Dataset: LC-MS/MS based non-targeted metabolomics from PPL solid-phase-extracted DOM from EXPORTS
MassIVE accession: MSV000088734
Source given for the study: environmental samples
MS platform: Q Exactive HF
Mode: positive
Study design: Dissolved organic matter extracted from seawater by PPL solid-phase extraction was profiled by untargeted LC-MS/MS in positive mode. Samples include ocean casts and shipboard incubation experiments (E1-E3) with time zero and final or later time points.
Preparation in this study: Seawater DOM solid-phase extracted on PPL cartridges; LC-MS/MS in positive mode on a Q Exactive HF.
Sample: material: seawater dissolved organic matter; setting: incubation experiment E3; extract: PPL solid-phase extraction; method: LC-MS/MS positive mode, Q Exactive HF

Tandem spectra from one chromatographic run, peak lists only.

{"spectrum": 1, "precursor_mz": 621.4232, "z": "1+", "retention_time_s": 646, "peaks": {"185.159": 15, "183.162": 63, "147.186": 11, "74.097": 100}}

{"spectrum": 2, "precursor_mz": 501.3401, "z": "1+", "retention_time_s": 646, "peaks": {"501.333": 100, "303.321": 13, "268.964": 6, "265.261": 6, "102.922": 6, "80.948": 8, "74.097": 57, "57.071": 6}}

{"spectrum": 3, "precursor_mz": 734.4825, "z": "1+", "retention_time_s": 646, "peaks": {"185.159": 44, "183.163": 40, "147.186": 14, "74.097": 100}}

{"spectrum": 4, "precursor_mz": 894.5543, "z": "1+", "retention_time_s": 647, "peaks": {"866.106": 4, "405.292": 6, "403.290": 23, "401.293": 19, "303.350": 5, "303.316": 10, "292.225": 7, "222.164": 5, "185.160": 28, "183.163": 100, "147.186": 15, "74.097": 96}}

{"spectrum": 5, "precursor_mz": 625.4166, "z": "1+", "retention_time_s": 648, "peaks": {"185.160": 32, "183.162": 24, "171.014": 5, "147.186": 10, "74.097": 100}}

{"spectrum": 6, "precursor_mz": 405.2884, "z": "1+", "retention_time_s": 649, "peaks": {"216.832": 11, "185.160": 6, "74.097": 100}}

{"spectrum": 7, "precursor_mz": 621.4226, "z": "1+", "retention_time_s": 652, "peaks": {"185.159": 14, "183.162": 55, "147.186": 11, "74.097": 100}}

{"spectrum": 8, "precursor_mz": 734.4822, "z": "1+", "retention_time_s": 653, "peaks": {"185.159": 44, "183.163": 48, "147.186": 13, "74.097": 100}}

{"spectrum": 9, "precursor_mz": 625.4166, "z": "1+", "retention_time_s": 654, "peaks": {"185.160": 34, "183.162": 30, "147.186": 9, "74.097": 100}}

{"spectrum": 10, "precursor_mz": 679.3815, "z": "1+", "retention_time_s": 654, "peaks": {"352.184": 8, "350.186": 9, "243.118": 7, "241.122": 14, "205.144": 15, "185.160": 8, "183.163": 23, "147.186": 5, "134.052": 22, "132.055": 100, "96.079": 8, "74.097": 86}}

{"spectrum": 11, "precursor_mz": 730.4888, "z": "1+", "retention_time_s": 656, "peaks": {"292.228": 5, "185.159": 17, "183.162": 95, "147.186": 13, "74.097": 100}}

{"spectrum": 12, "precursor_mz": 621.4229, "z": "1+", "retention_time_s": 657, "peaks": {"185.159": 15, "183.162": 56, "147.186": 11, "74.097": 100}}

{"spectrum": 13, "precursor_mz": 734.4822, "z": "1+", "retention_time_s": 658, "peaks": {"294.226": 6, "185.159": 65, "183.163": 66, "147.186": 16, "74.097": 100}}

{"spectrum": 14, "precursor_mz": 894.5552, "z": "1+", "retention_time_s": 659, "peaks": {"403.291": 21, "401.294": 13, "294.225": 4, "292.229": 6, "185.160": 34, "183.163": 100, "147.186": 16, "74.097": 83}}

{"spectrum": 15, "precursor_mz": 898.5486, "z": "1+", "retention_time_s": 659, "peaks": {"405.289": 21, "403.293": 18, "294.223": 8, "185.160": 56, "184.166": 5, "183.163": 60, "147.186": 12, "75.100": 6, "74.097": 100}}

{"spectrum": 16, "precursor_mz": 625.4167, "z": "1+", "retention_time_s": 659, "peaks": {"218.985": 4, "185.159": 38, "183.163": 25, "147.186": 11, "74.097": 100}}

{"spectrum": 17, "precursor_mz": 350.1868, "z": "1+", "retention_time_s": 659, "peaks": {"303.342": 8, "279.331": 4, "132.055": 73, "96.079": 16, "74.097": 100}}

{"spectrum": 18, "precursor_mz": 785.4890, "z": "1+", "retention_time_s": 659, "peaks": {"403.291": 10, "401.290": 4, "303.350": 5, "303.310": 5, "294.224": 5, "292.229": 11, "185.159": 32, "183.162": 83, "147.185": 17, "74.097": 100}}

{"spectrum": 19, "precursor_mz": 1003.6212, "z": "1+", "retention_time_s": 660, "peaks": {"482.977": 5, "465.837": 5, "403.293": 27, "401.293": 23, "347.982": 5, "303.323": 12, "292.230": 8, "202.890": 5, "197.226": 6, "185.160": 25, "183.163": 100, "159.077": 5, "147.186": 14, "117.882": 5, "74.097": 67}}

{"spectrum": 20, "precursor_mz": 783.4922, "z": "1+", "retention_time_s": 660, "peaks": {"403.289": 6, "401.292": 8, "292.227": 10, "185.159": 14, "183.162": 98, "147.186": 16, "132.056": 4, "74.097": 100}}

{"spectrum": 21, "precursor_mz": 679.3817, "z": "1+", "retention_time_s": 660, "peaks": {"352.183": 7, "350.187": 8, "243.118": 9, "241.121": 19, "207.141": 4, "205.144": 16, "196.134": 4, "185.159": 6, "183.163": 26, "147.186": 4, "134.052": 17, "132.055": 100, "96.079": 8, "74.097": 71}}

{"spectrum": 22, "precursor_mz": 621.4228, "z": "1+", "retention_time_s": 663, "peaks": {"185.159": 15, "183.162": 57, "147.186": 10, "74.097": 100}}

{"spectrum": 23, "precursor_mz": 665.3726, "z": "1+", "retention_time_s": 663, "peaks": {"229.110": 19, "227.111": 28, "183.163": 16, "147.186": 7, "74.097": 100, "59.050": 4}}

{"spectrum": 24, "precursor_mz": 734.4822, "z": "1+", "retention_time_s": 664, "peaks": {"294.225": 5, "185.159": 54, "183.162": 52, "147.186": 15, "74.097": 100}}

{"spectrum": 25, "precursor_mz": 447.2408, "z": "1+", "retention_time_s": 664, "peaks": {"303.316": 12, "227.111": 8, "220.247": 5, "213.032": 6, "145.991": 6, "74.097": 100}}

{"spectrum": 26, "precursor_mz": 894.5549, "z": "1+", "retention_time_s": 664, "peaks": {"405.289": 5, "403.291": 25, "401.294": 16, "294.225": 6, "292.228": 8, "185.159": 33, "183.163": 100, "147.186": 15, "74.097": 79}}

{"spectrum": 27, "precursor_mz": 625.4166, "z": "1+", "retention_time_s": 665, "peaks": {"185.159": 37, "183.163": 26, "147.186": 11, "74.097": 100}}

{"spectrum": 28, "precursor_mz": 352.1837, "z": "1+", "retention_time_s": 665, "peaks": {"303.313": 7, "134.052": 18, "132.055": 45, "96.079": 18, "74.097": 100}}

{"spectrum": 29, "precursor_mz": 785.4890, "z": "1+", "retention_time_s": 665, "peaks": {"403.290": 9, "303.332": 5, "217.997": 6, "217.971": 9, "185.159": 36, "183.162": 81, "147.186": 16, "74.097": 100}}

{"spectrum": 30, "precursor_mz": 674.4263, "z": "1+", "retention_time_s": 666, "peaks": {"218.969": 5, "185.160": 14, "183.163": 65, "147.186": 10, "74.097": 100}}

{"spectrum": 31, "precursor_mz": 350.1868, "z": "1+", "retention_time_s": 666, "peaks": {"132.055": 66, "96.079": 17, "74.097": 100}}

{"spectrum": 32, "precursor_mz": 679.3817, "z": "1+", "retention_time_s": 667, "peaks": {"352.183": 8, "350.187": 7, "243.118": 7, "241.121": 13, "216.973": 15, "205.144": 15, "185.160": 8, "183.163": 22, "147.186": 4, "134.052": 23, "132.055": 100, "96.079": 9, "74.097": 96}}

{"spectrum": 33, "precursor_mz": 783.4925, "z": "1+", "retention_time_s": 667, "peaks": {"403.290": 7, "401.294": 10, "292.228": 10, "185.159": 17, "183.163": 96, "147.186": 12, "74.097": 100}}

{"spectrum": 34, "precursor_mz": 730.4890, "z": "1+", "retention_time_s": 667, "peaks": {"292.228": 5, "185.159": 17, "183.162": 93, "147.186": 14, "74.097": 100}}

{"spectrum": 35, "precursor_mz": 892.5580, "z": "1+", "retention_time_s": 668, "peaks": {"403.290": 13, "401.294": 22, "292.228": 9, "185.160": 14, "183.163": 100, "147.186": 14, "74.097": 74}}

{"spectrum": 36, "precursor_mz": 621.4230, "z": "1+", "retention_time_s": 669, "peaks": {"185.159": 13, "183.162": 55, "147.186": 10, "74.097": 100}}

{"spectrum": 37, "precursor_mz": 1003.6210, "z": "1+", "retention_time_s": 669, "peaks": {"502.981": 6, "489.737": 7, "447.869": 6, "405.292": 6, "403.291": 39, "401.293": 33, "303.320": 11, "294.150": 5, "217.744": 26, "185.159": 31, "183.162": 100, "147.186": 13, "80.892": 6, "74.097": 58}}

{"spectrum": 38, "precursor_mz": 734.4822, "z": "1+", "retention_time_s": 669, "peaks": {"294.225": 5, "185.159": 56, "183.162": 58, "147.186": 15, "74.097": 100}}

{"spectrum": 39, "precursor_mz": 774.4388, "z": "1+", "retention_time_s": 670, "peaks": {"621.413": 7, "618.538": 5, "513.797": 4, "263.749": 5, "229.108": 19, "227.112": 33, "183.163": 21, "74.097": 100}}

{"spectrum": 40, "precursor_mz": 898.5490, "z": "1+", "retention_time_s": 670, "peaks": {"602.935": 5, "584.268": 4, "405.287": 11, "403.293": 13, "294.227": 4, "217.986": 14, "185.160": 44, "184.165": 5, "183.162": 57, "147.186": 12, "75.100": 7, "74.097": 100}}
